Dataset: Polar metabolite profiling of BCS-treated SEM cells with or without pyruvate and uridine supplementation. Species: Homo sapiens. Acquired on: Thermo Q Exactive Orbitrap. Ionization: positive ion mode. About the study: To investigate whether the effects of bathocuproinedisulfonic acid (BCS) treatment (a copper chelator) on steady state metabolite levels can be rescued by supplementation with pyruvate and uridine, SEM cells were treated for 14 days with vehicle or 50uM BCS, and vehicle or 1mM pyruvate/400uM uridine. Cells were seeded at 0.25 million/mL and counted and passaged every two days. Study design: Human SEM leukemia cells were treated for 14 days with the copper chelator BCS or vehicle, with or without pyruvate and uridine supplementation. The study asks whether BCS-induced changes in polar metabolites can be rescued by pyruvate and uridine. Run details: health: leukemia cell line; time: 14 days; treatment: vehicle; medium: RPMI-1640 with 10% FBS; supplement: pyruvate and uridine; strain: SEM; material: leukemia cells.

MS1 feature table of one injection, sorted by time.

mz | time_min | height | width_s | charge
356.854 | 17.84 | 5.0e4 | 15 | -
112.112 | 17.87 | 7.9e4 | 17 | -
452.320 | 17.87 | 6.6e4 | 425 | -
222.112 | 17.87 | 6.3e4 | 333 | -
312.906 | 17.87 | 5.1e4 | 6 | -
84.963 | 17.89 | 1.5e5 | 6 | -
484.894 | 17.89 | 1.2e5 | 43 | -
87.104 | 17.89 | 6.9e4 | 7 | -
180.963 | 17.91 | 2.8e5 | 12 | -
128.966 | 17.91 | 1.6e5 | 9 | -
273.166 | 17.91 | 1.5e5 | 9 | -
334.864 | 17.94 | 1.2e5 | 10 | -
80.084 | 17.94 | 1.1e5 | 18 | -
121.086 | 17.94 | 1.1e5 | 164 | -
371.313 | 17.94 | 9.4e4 | 20 | -
128.991 | 17.96 | 5.2e5 | 19 | -
226.904 | 17.96 | 2.2e5 | 13 | -
169.979 | 17.96 | 1.6e5 | 28 | -
84.963 | 17.99 | 3.3e5 | 10 | -
510.848 | 17.99 | 3.0e5 | 22 | -
356.911 | 17.99 | 3.0e5 | 12 | -
907.771 | 17.99 | 2.7e5 | 23 | -
213.145 | 17.99 | 2.6e5 | 29 | -
234.933 | 17.99 | 2.6e5 | 7 | -
332.914 | 17.99 | 2.4e5 | 20 | -
527.885 | 17.99 | 2.3e5 | 26 | -
806.754 | 17.99 | 2.2e5 | 13 | -
688.295 | 17.99 | 2.1e5 | 19 | -
466.853 | 17.99 | 1.8e5 | 25 | -
212.032 | 17.99 | 1.8e5 | 26 | -
447.345 | 17.99 | 1.7e5 | 28 | -
266.943 | 17.99 | 1.7e5 | 23 | -
634.843 | 17.99 | 1.6e5 | 23 | -
378.877 | 17.99 | 9.3e4 | 19 | -
84.969 | 17.99 | 7.4e4 | 9 | -
731.745 | 18.01 | 6.0e5 | 20 | -
895.777 | 18.01 | 5.2e5 | 20 | -
234.927 | 18.01 | 5.1e5 | 26 | -
128.913 | 18.01 | 4.6e5 | 22 | -
128.945 | 18.01 | 4.4e5 | 18 | -
274.922 | 18.01 | 4.4e5 | 26 | -
994.695 | 18.01 | 3.4e5 | 25 | -
992.722 | 18.01 | 3.3e5 | 19 | -
413.264 | 18.01 | 3.1e5 | 32 | -
332.867 | 18.01 | 3.0e5 | 22 | -
615.306 | 18.01 | 2.8e5 | 18 | -
340.897 | 18.01 | 2.5e5 | 25 | -
168.938 | 18.01 | 2.4e5 | 34 | -
697.314 | 18.01 | 2.2e5 | 26 | -
753.737 | 18.01 | 2.2e5 | 20 | -
750.293 | 18.01 | 2.2e5 | 15 | -
635.316 | 18.01 | 2.1e5 | 18 | -
77.642 | 18.01 | 2.0e5 | 19 | -
593.328 | 18.01 | 1.9e5 | 25 | -
372.906 | 18.01 | 1.8e5 | 22 | -
294.872 | 18.01 | 1.7e5 | 25 | -
624.825 | 18.01 | 1.6e5 | 10 | -
613.332 | 18.01 | 1.5e5 | 21 | -
215.124 | 18.01 | 1.5e5 | 26 | -
644.335 | 18.01 | 1.5e5 | 22 | -
982.234 | 18.01 | 1.4e5 | 12 | -
500.327 | 18.01 | 1.2e5 | 16 | -
762.756 | 18.04 | 5.1e5 | 18 | -
292.875 | 18.04 | 4.3e5 | 28 | -
422.883 | 18.04 | 3.3e5 | 20 | -
170.950 | 18.04 | 3.3e5 | 28 | -
398.838 | 18.04 | 3.3e5 | 19 | -
173.078 | 18.04 | 3.0e5 | 22 | -
73.196 | 18.04 | 3.0e5 | 22 | -
899.722 | 18.04 | 2.9e5 | 16 | -
866.715 | 18.04 | 2.7e5 | 10 | -
70.753 | 18.04 | 2.6e5 | 16 | -
647.778 | 18.04 | 2.6e5 | 23 | -
594.830 | 18.04 | 2.5e5 | 13 | -
817.713 | 18.04 | 2.5e5 | 15 | -
822.734 | 18.04 | 2.4e5 | 10 | -
983.704 | 18.04 | 2.2e5 | 9 | -
955.676 | 18.04 | 2.1e5 | 22 | -
943.678 | 18.04 | 2.1e5 | 10 | -
971.240 | 18.04 | 2.0e5 | 10 | -
248.930 | 18.04 | 2.0e5 | 26 | -
559.851 | 18.04 | 2.0e5 | 19 | -
239.088 | 18.04 | 1.9e5 | 31 | -
888.697 | 18.04 | 1.9e5 | 9 | -
854.284 | 18.04 | 1.9e5 | 10 | -
82.026 | 18.04 | 1.7e5 | 19 | -
80.085 | 18.04 | 1.6e5 | 18 | -
261.130 | 18.04 | 1.6e5 | 35 | -
812.297 | 18.04 | 1.6e5 | 13 | -
209.972 | 18.04 | 1.4e5 | 12 | -
582.337 | 18.04 | 1.4e5 | 22 | -
604.319 | 18.04 | 1.4e5 | 18 | -
504.803 | 18.04 | 1.4e5 | 16 | -
740.809 | 18.04 | 1.2e5 | 10 | -
376.856 | 18.04 | 1.2e5 | 9 | -
519.837 | 18.06 | 5.8e5 | 23 | -
961.720 | 18.06 | 5.3e5 | 18 | -
601.845 | 18.06 | 5.1e5 | 23 | -
972.712 | 18.06 | 4.9e5 | 16 | -
674.829 | 18.06 | 4.4e5 | 23 | -
877.738 | 18.06 | 3.8e5 | 15 | -
435.852 | 18.06 | 3.5e5 | 18 | -
638.791 | 18.06 | 3.2e5 | 25 | -
834.280 | 18.06 | 3.1e5 | 10 | -
719.296 | 18.06 | 2.8e5 | 16 | -
302.903 | 18.06 | 2.8e5 | 10 | -
477.844 | 18.06 | 2.7e5 | 20 | -
803.277 | 18.06 | 2.7e5 | 26 | 2
606.292 | 18.06 | 2.5e5 | 18 | -
408.867 | 18.06 | 2.2e5 | 16 | -
77.642 | 18.06 | 2.1e5 | 10 | -
75.200 | 18.06 | 2.0e5 | 23 | -
921.705 | 18.06 | 2.0e5 | 19 | -
770.304 | 18.06 | 2.0e5 | 25 | -
542.321 | 18.06 | 1.7e5 | 13 | -
142.966 | 18.06 | 1.6e5 | 23 | -
70.315 | 18.06 | 1.2e5 | 21 | -
82.527 | 18.06 | 1.1e5 | 13 | -
853.783 | 18.09 | 5.7e5 | 19 | -
981.731 | 18.09 | 5.2e5 | 16 | -
888.735 | 18.09 | 4.7e5 | 19 | 1
689.766 | 18.09 | 4.0e5 | 18 | -
937.772 | 18.09 | 3.9e5 | 15 | -
865.276 | 18.09 | 3.8e5 | 13 | -
297.920 | 18.09 | 3.5e5 | 21 | -
842.791 | 18.09 | 3.2e5 | 20 | -
250.948 | 18.09 | 3.2e5 | 22 | -
846.736 | 18.09 | 3.1e5 | 16 | -
907.269 | 18.09 | 3.0e5 | 21 | -
462.876 | 18.09 | 2.8e5 | 15 | -
728.315 | 18.09 | 2.7e5 | 12 | 2
528.852 | 18.09 | 2.3e5 | 12 | -
234.076 | 18.09 | 2.3e5 | 37 | -
960.249 | 18.09 | 2.2e5 | 12 | -
438.830 | 18.09 | 2.1e5 | 21 | -
441.295 | 18.09 | 2.0e5 | 21 | -
730.288 | 18.09 | 1.9e5 | 23 | -
438.877 | 18.09 | 1.9e5 | 19 | -
772.276 | 18.09 | 1.9e5 | 19 | -
794.259 | 18.09 | 1.8e5 | 15 | -
171.099 | 18.09 | 1.8e5 | 26 | -
149.117 | 18.09 | 1.6e5 | 35 | -
646.307 | 18.09 | 1.5e5 | 20 | -
73.195 | 18.09 | 1.4e5 | 21 | -
342.895 | 18.09 | 1.4e5 | 28 | -
528.886 | 18.09 | 1.3e5 | 18 | -
484.842 | 18.09 | 1.3e5 | 26 | -
89.416 | 18.09 | 1.3e5 | 18 | -
75.199 | 18.09 | 1.2e5 | 20 | -
86.974 | 18.09 | 1.1e5 | 12 | -
84.531 | 18.09 | 1.0e5 | 18 | -
793.758 | 18.11 | 5.6e5 | 12 | -
908.739 | 18.11 | 5.4e5 | 10 | -
824.760 | 18.11 | 5.3e5 | 19 | -
526.829 | 18.11 | 4.9e5 | 22 | -
625.797 | 18.11 | 4.3e5 | 13 | -
316.919 | 18.11 | 4.3e5 | 25 | -
398.882 | 18.11 | 4.1e5 | 25 | -
919.732 | 18.11 | 3.8e5 | 22 | -
815.742 | 18.11 | 3.6e5 | 19 | -
739.306 | 18.11 | 3.6e5 | 16 | 2
778.820 | 18.11 | 3.4e5 | 22 | -
823.289 | 18.11 | 3.1e5 | 22 | 2
876.268 | 18.11 | 3.0e5 | 16 | -
837.716 | 18.11 | 2.9e5 | 25 | -
708.305 | 18.11 | 2.8e5 | 23 | -
677.304 | 18.11 | 2.8e5 | 15 | -
918.261 | 18.11 | 2.5e5 | 19 | -
657.299 | 18.11 | 2.5e5 | 15 | -
792.287 | 18.11 | 2.5e5 | 23 | 2
856.256 | 18.11 | 2.4e5 | 19 | -
781.296 | 18.11 | 2.3e5 | 16 | 2
761.285 | 18.11 | 2.3e5 | 23 | 2
553.312 | 18.11 | 2.2e5 | 19 | -
102.974 | 18.11 | 2.1e5 | 25 | -
72.757 | 18.11 | 2.1e5 | 22 | -
626.284 | 18.11 | 2.0e5 | 22 | 2
185.114 | 18.11 | 1.5e5 | 18 | -
940.244 | 18.11 | 1.4e5 | 16 | -
478.869 | 18.11 | 1.4e5 | 23 | -
104.008 | 18.11 | 1.4e5 | 31 | -
100.751 | 18.11 | 1.3e5 | 10 | -
79.646 | 18.11 | 1.2e5 | 23 | -
82.089 | 18.11 | 1.1e5 | 13 | -
91.420 | 18.11 | 1.1e5 | 16 | -
275.032 | 18.11 | 1.0e5 | 10 | -
179.065 | 18.11 | 1.0e5 | 25 | -
103.194 | 18.11 | 1.0e5 | 12 | -
358.916 | 18.13 | 5.4e5 | 29 | -
572.801 | 18.13 | 5.3e5 | 22 | -
897.750 | 18.13 | 5.3e5 | 23 | -
970.738 | 18.13 | 4.9e5 | 22 | -
835.751 | 18.13 | 3.7e5 | 19 | -
758.810 | 18.13 | 3.3e5 | 22 | -
979.758 | 18.13 | 3.1e5 | 15 | -
497.854 | 18.13 | 2.7e5 | 10 | -
795.730 | 18.13 | 2.7e5 | 12 | -
773.747 | 18.13 | 2.7e5 | 15 | -
624.324 | 18.13 | 2.3e5 | 19 | -
890.702 | 18.13 | 2.2e5 | 20 | -
668.290 | 18.13 | 2.1e5 | 16 | -
887.260 | 18.13 | 2.0e5 | 19 | -
930.723 | 18.13 | 2.0e5 | 23 | -
298.921 | 18.13 | 1.9e5 | 26 | -
825.261 | 18.13 | 1.8e5 | 16 | -
857.730 | 18.13 | 1.6e5 | 23 | -
446.812 | 18.13 | 1.5e5 | 21 | -
659.272 | 18.13 | 1.5e5 | 22 | -
712.252 | 18.13 | 1.5e5 | 18 | -
104.992 | 18.13 | 1.4e5 | 16 | -
234.822 | 18.13 | 1.3e5 | 29 | -
744.754 | 18.13 | 1.2e5 | 12 | -
85.219 | 18.13 | 9.2e4 | 23 | -
91.859 | 18.13 | 8.6e4 | 22 | -
976.659 | 18.16 | 6.0e5 | 20 | -
84.963 | 18.16 | 3.9e5 | 10 | -
340.858 | 18.16 | 3.5e5 | 26 | -
784.728 | 18.16 | 3.4e5 | 18 | -
991.753 | 18.16 | 2.9e5 | 20 | -
234.933 | 18.16 | 2.7e5 | 18 | -
844.714 | 18.16 | 2.4e5 | 15 | -
464.854 | 18.16 | 2.2e5 | 25 | -
549.868 | 18.16 | 2.2e5 | 23 | -
666.317 | 18.16 | 2.2e5 | 22 | 2
551.339 | 18.16 | 1.9e5 | 15 | -
949.257 | 18.16 | 1.7e5 | 23 | -
722.772 | 18.16 | 1.7e5 | 25 | -
84.970 | 18.16 | 1.5e5 | 16 | -
72.757 | 18.16 | 1.2e5 | 25 | -
77.639 | 18.16 | 1.2e5 | 25 | -
74.060 | 18.16 | 1.1e5 | 120 | -
157.083 | 18.18 | 5.8e5 | 29 | -
274.897 | 18.18 | 5.5e5 | 28 | -
637.791 | 18.18 | 4.9e5 | 23 | -
615.808 | 18.18 | 4.6e5 | 22 | 1
593.829 | 18.18 | 4.4e5 | 25 | -
783.769 | 18.18 | 3.7e5 | 22 | -
128.943 | 18.18 | 3.3e5 | 28 | -
317.914 | 18.18 | 1.9e5 | 22 | -
929.252 | 18.18 | 1.7e5 | 15 | -
606.792 | 18.18 | 1.4e5 | 23 | -
292.907 | 18.18 | 1.2e5 | 22 | -
404.884 | 18.21 | 3.1e5 | 28 | -
845.265 | 18.21 | 2.2e5 | 22 | -
136.021 | 18.21 | 1.7e5 | 856 | -
679.764 | 18.21 | 1.7e5 | 12 | -
686.322 | 18.21 | 1.4e5 | 19 | -
331.000 | 18.21 | 1.4e5 | 108 | -
236.933 | 18.21 | 1.0e5 | 12 | -
124.087 | 18.21 | 1.0e5 | 24 | -
80.049 | 18.21 | 9.2e4 | 18 | -
141.138 | 18.21 | 9.0e4 | 111 | -
655.325 | 18.23 | 2.1e5 | 29 | -
413.857 | 18.23 | 2.0e5 | 19 | -
433.328 | 18.23 | 1.9e5 | 111 | -
115.123 | 18.23 | 1.6e5 | 124 | -
235.012 | 18.23 | 1.2e5 | 28 | -
119.089 | 18.23 | 9.9e4 | 110 | -
89.416 | 18.23 | 9.3e4 | 6 | -
249.184 | 18.23 | 9.2e4 | 68 | -
941.710 | 18.26 | 3.1e5 | 12 | -
128.965 | 18.26 | 2.4e5 | 15 | -
442.898 | 18.26 | 1.9e5 | 25 | -
814.269 | 18.26 | 1.9e5 | 25 | -
286.927 | 18.26 | 1.8e5 | 22 | -
194.117 | 18.26 | 1.7e5 | 9 | -
273.167 | 18.26 | 1.5e5 | 18 | -
121.086 | 18.26 | 1.5e5 | 108 | -
834.779 | 18.26 | 1.2e5 | 21 | -
202.180 | 18.26 | 7.5e4 | 105 | -
128.970 | 18.28 | 1.9e5 | 28 | -
159.185 | 18.28 | 1.8e5 | 21 | -
425.285 | 18.28 | 1.5e5 | 9 | -
125.071 | 18.28 | 1.3e5 | 112 | -
129.102 | 18.28 | 1.2e5 | 104 | -
112.112 | 18.28 | 1.1e5 | 15 | -
101.059 | 18.28 | 1.0e5 | 112 | -
208.943 | 18.28 | 9.8e4 | 13 | -
203.222 | 18.28 | 9.7e4 | 70 | -
183.077 | 18.28 | 8.2e4 | 19 | -
128.938 | 18.31 | 2.1e5 | 6 | -
90.091 | 18.31 | 1.4e5 | 110 | -
147.168 | 18.31 | 1.3e5 | 83 | -
202.921 | 18.31 | 1.1e5 | 31 | -
89.059 | 18.31 | 1.0e5 | 102 | -
83.060 | 18.31 | 9.2e4 | 104 | -
301.139 | 18.31 | 5.5e4 | 10 | -
308.884 | 18.31 | 5.4e4 | 9 | -
100.112 | 18.33 | 8.7e4 | 9 | -
186.911 | 18.33 | 7.1e4 | 7 | -
132.102 | 18.33 | 6.2e4 | 79 | -
139.123 | 18.35 | 3.8e5 | 636 | -
536.164 | 18.35 | 9.3e4 | 38 | -
100.075 | 18.35 | 8.9e4 | 37 | -
161.164 | 18.35 | 8.6e4 | 101 | -
610.177 | 18.35 | 8.4e4 | 10 | -
352.898 | 18.35 | 6.9e4 | 9 | -
304.247 | 18.38 | 1.0e5 | 101 | -
393.289 | 18.38 | 6.7e4 | 99 | -
175.090 | 18.38 | 6.6e4 | 99 | -
107.070 | 18.38 | 5.9e4 | 10 | -
172.152 | 18.40 | 1.1e5 | 102 | -
150.026 | 18.40 | 9.4e4 | 107 | -
136.062 | 18.40 | 8.7e4 | 101 | -
177.148 | 18.40 | 6.6e4 | 95 | -
128.968 | 18.40 | 6.3e4 | 9 | -
280.161 | 18.40 | 5.9e4 | 98 | -
136.075 | 18.40 | 4.9e4 | 35 | -
78.955 | 18.43 | 4.5e5 | 6 | -
128.994 | 18.43 | 1.3e5 | 13 | -
564.835 | 18.43 | 8.7e4 | 11 | -
213.159 | 18.43 | 7.4e4 | 101 | -
611.178 | 18.43 | 6.5e4 | 8 | -
820.724 | 18.43 | 5.7e4 | 8 | -
732.797 | 18.43 | 5.7e4 | 6 | -
148.060 | 18.43 | 5.6e4 | 23 | -
206.066 | 18.43 | 5.0e4 | 17 | -
139.075 | 18.43 | 4.4e4 | 96 | -
118.065 | 18.43 | 4.3e4 | 21 | -
502.811 | 18.45 | 3.3e5 | 12 | -
440.836 | 18.45 | 2.5e5 | 12 | -
228.195 | 18.45 | 1.8e5 | 107 | -
502.837 | 18.45 | 1.8e5 | 8 | -
608.774 | 18.45 | 1.7e5 | 12 | -
674.740 | 18.45 | 1.6e5 | 9 | -
608.800 | 18.45 | 1.5e5 | 11 | -
199.169 | 18.45 | 1.4e5 | 399 | -
652.761 | 18.45 | 1.4e5 | 12 | -
436.838 | 18.45 | 1.3e5 | 11 | -
692.777 | 18.45 | 1.1e5 | 8 | -
192.138 | 18.45 | 1.0e5 | 108 | -
714.761 | 18.45 | 9.1e4 | 9 | -
780.703 | 18.45 | 8.6e4 | 11 | -
358.851 | 18.45 | 7.4e4 | 14 | -
798.741 | 18.45 | 6.7e4 | 8 | -
838.755 | 18.45 | 6.0e4 | 6 | -
464.816 | 18.45 | 4.5e4 | 6 | -
334.872 | 18.48 | 5.7e5 | 11 | -
568.780 | 18.48 | 3.4e5 | 12 | -
418.854 | 18.48 | 3.2e5 | 11 | -
312.891 | 18.48 | 2.3e5 | 11 | -
268.901 | 18.48 | 1.7e5 | 11 | -
524.819 | 18.48 | 1.6e5 | 11 | -
480.854 | 18.48 | 1.6e5 | 11 | -
330.875 | 18.48 | 1.6e5 | 11 | -
546.802 | 18.48 | 1.6e5 | 12 | -
630.779 | 18.48 | 1.4e5 | 11 | -
586.818 | 18.48 | 1.3e5 | 11 | -
670.799 | 18.48 | 1.2e5 | 12 | -
199.180 | 18.48 | 1.2e5 | 102 | -
542.856 | 18.48 | 1.1e5 | 11 | -
396.871 | 18.48 | 1.0e5 | 14 | -
648.816 | 18.48 | 9.7e4 | 9 | -
736.743 | 18.48 | 8.8e4 | 9 | -
842.700 | 18.48 | 6.8e4 | 8 | -
212.212 | 18.48 | 5.1e4 | 95 | -
714.732 | 18.48 | 4.9e4 | 9 | -
98.984 | 18.48 | 4.4e4 | 96 | -
124.039 | 18.48 | 4.4e4 | 93 | -
224.912 | 18.50 | 3.5e5 | 11 | -
186.918 | 18.50 | 1.4e5 | 12 | -
228.909 | 18.50 | 1.3e5 | 11 | -
144.921 | 18.50 | 1.2e5 | 9 | -
562.772 | 18.50 | 8.6e4 | 8 | -
540.793 | 18.50 | 7.8e4 | 11 | -
624.744 | 18.50 | 6.6e4 | 6 | -
374.825 | 18.50 | 6.5e4 | 11 | -
144.932 | 18.50 | 5.7e4 | 14 | -
144.935 | 18.50 | 5.3e4 | 9 | -
708.751 | 18.50 | 5.1e4 | 6 | -
730.735 | 18.50 | 4.9e4 | 6 | -
602.791 | 18.50 | 4.5e4 | 8 | -
664.788 | 18.50 | 4.4e4 | 9 | -
372.827 | 18.53 | 5.7e5 | 11 | -
176.875 | 18.53 | 5.3e5 | 5 | -
412.820 | 18.53 | 3.9e5 | 9 | -
478.792 | 18.53 | 3.2e5 | 8 | -
584.754 | 18.53 | 1.9e5 | 8 | -
518.785 | 18.53 | 1.8e5 | 8 | -
456.810 | 18.53 | 1.3e5 | 9 | -
434.828 | 18.53 | 1.2e5 | 11 | -
646.753 | 18.53 | 9.2e4 | 6 | -
496.829 | 18.53 | 8.9e4 | 9 | -
558.826 | 18.53 | 8.3e4 | 11 | -
624.770 | 18.53 | 7.3e4 | 6 | -
518.810 | 18.53 | 6.9e4 | 8 | -
412.845 | 18.53 | 5.8e4 | 9 | -
706.689 | 18.53 | 5.5e4 | 6 | -
684.707 | 18.53 | 5.0e4 | 9 | -
414.818 | 18.53 | 4.8e4 | 8 | -
235.169 | 18.53 | 4.2e4 | 96 | -
480.790 | 18.53 | 4.2e4 | 6 | -
172.096 | 18.53 | 4.1e4 | 95 | -
346.848 | 18.53 | 4.0e4 | 8 | -
580.809 | 18.53 | 4.0e4 | 8 | -
350.846 | 18.56 | 2.3e5 | 12 | -
494.766 | 18.56 | 2.3e5 | 8 | -
80.953 | 18.56 | 1.5e5 | 20 | -
308.855 | 18.56 | 1.4e5 | 11 | -
600.730 | 18.56 | 1.0e5 | 8 | -
